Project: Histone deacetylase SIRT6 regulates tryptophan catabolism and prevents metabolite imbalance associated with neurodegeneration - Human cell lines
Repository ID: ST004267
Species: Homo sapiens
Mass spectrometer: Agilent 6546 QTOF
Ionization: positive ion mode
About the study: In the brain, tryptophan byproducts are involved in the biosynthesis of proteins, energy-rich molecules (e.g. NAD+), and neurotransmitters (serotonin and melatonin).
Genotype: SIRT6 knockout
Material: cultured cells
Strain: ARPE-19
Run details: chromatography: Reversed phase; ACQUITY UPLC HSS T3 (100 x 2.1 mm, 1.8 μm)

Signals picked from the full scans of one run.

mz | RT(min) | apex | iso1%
813.951 | 9.12 | 3.7e4 | 54
795.853 | 9.12 | 3.5e4 | -
988.469 | 9.12 | 3.5e4 | -
942.288 | 9.12 | 3.4e4 | 71
778.540 | 9.12 | 3.3e4 | -
778.566 | 9.12 | 3.3e4 | -
852.662 | 9.12 | 3.2e4 | 86
795.889 | 9.12 | 3.2e4 | -
873.825 | 9.12 | 3.2e4 | 53
873.441 | 9.12 | 3.0e4 | 99
933.722 | 9.12 | 2.9e4 | -
986.113 | 9.12 | 2.8e4 | -
873.467 | 9.12 | 2.8e4 | 75
331.208 | 9.12 | 2.7e4 | -
941.291 | 9.12 | 2.7e4 | -
986.162 | 9.12 | 2.7e4 | -
895.262 | 9.12 | 2.7e4 | 84
942.752 | 9.12 | 2.6e4 | 84
942.376 | 9.12 | 2.5e4 | 96
918.516 | 9.12 | 2.4e4 | -
994.613 | 9.12 | 2.4e4 | 88
933.667 | 9.12 | 2.3e4 | 99
942.475 | 9.12 | 2.3e4 | -
900.540 | 9.12 | 2.3e4 | -
832.907 | 9.12 | 2.2e4 | 120
900.453 | 9.12 | 2.2e4 | -
873.951 | 9.12 | 2.2e4 | 85
933.610 | 9.12 | 2.1e4 | 104
942.651 | 9.12 | 2.1e4 | -
994.971 | 9.12 | 2.1e4 | -
778.624 | 9.12 | 2.1e4 | -
873.502 | 9.12 | 1.9e4 | 99
968.293 | 9.12 | 1.9e4 | 127
832.933 | 9.12 | 1.9e4 | 138
852.754 | 9.12 | 1.8e4 | 137
795.954 | 9.12 | 1.8e4 | -
778.667 | 9.12 | 1.8e4 | -
986.402 | 9.12 | 1.8e4 | -
968.104 | 9.12 | 1.8e4 | -
994.657 | 9.12 | 1.8e4 | 119
